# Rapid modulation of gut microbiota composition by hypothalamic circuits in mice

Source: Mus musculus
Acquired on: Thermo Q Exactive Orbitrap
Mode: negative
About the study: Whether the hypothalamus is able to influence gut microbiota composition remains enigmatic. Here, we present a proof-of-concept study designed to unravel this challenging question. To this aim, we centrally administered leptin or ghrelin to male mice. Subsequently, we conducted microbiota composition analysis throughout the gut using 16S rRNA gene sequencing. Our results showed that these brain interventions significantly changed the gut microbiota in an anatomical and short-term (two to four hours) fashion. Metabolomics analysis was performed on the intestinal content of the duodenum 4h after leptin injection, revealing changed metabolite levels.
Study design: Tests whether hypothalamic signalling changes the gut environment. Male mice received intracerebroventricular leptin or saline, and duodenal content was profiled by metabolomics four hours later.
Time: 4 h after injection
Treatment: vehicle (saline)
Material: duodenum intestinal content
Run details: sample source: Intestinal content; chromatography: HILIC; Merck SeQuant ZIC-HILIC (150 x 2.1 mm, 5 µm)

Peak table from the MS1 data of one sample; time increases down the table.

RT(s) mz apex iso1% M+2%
897 372.2256 2.7e5 - -
897 132.0138 5.1e4 - -
897 125.0482 3.7e4 - -
897 172.0625 3.6e4 - -
897 183.0558 3.0e4 - -
900 187.9426 1.9e5 - -
900 455.2259 1.7e5 - -
900 229.9375 9.9e4 - -
900 134.0010 6.4e4 - -
900 178.9782 5.2e4 - -
900 191.0205 4.7e4 - -
900 166.0519 3.5e4 - -
900 82.9465 3.4e4 - -
900 184.0735 2.5e4 - -
903 98.9568 5.8e5 - -
903 174.9383 4.8e5 - -
903 280.0261 4.0e5 - -
903 377.9938 3.2e5 - -
903 514.2837 1.6e5 30 -
903 88.9886 1.6e5 - -
903 232.9318 1.4e5 25 -
903 98.9653 1.1e5 - -
903 218.9057 9.5e4 - -
903 232.8836 8.5e4 - -
903 97.9604 7.8e4 - -
903 246.9879 6.7e4 - -
903 371.2079 4.7e4 - -
903 410.0989 4.4e4 - -
906 216.9099 8.9e5 - -
906 164.9485 3.8e5 - -
906 182.9862 2.8e5 - -
906 237.8884 2.6e5 24 -
906 314.8769 2.3e5 - -
906 336.8590 1.0e5 - -
906 348.0138 1.0e5 - -
906 112.9386 9.0e4 - -
906 497.9425 8.8e4 - -
906 196.8856 7.3e4 - -
906 135.9722 5.7e4 - -
906 90.9114 4.0e4 - -
906 156.0033 3.9e4 - -
909 132.8691 4.7e5 - -
909 181.9386 3.0e5 - -
909 197.8087 2.4e5 - -
909 195.8115 1.6e5 - -
909 159.9663 1.1e5 - -
909 186.9303 6.8e4 - -
909 227.1406 6.3e4 - -
909 153.0317 6.2e4 - -
909 424.2787 5.5e4 - -
909 450.2857 4.8e4 - -
909 121.0056 4.3e4 - -
909 184.0624 3.8e4 - -
909 147.0505 3.6e4 - -
909 216.9193 3.5e4 - -
909 157.0517 3.5e4 - -
909 437.2916 3.2e4 - -
909 180.0166 3.2e4 - -
912 68.9958 3.7e5 - -
912 154.9200 1.1e5 - -
912 255.0294 8.5e4 - -
912 249.9425 6.5e4 - -
912 233.9304 5.0e4 - -
912 165.0315 4.7e4 - -
912 238.0208 3.7e4 - -
916 90.9811 3.8e5 - -
916 248.9220 3.2e5 - -
916 286.1883 8.3e4 - -
916 254.0154 8.2e4 - -
916 293.2121 4.3e4 - -
916 143.0725 3.4e4 - -
919 169.0516 1.2e5 - -
919 445.0532 7.4e4 - -
919 162.8950 2.6e4 - -
922 317.1258 1.7e5 - -
922 380.1217 1.7e5 - -
922 72.9933 1.1e5 - -
922 85.0299 5.6e4 - -
922 267.9527 4.2e4 - -
922 138.0321 3.8e4 - -
922 160.0417 3.5e4 - -
922 199.0730 3.4e4 - -
925 134.8664 2.7e5 - -
925 91.0138 1.6e5 - -
925 182.9980 1.2e5 - -
925 164.9581 9.2e4 - -
925 128.0416 6.2e4 - -
925 201.1139 4.1e4 - -
925 202.0727 3.6e4 - -
925 139.0525 3.5e4 - -
925 156.9166 2.7e4 - -
928 136.8644 1.5e5 - -
928 329.2197 6.1e4 - -
928 186.9344 3.5e4 - -
928 127.0526 3.5e4 - -
928 179.0359 3.5e4 - -
932 90.9812 4.0e5 - -
932 258.1821 3.1e5 - -
932 129.0330 5.5e4 - -
932 199.1095 2.9e4 - -
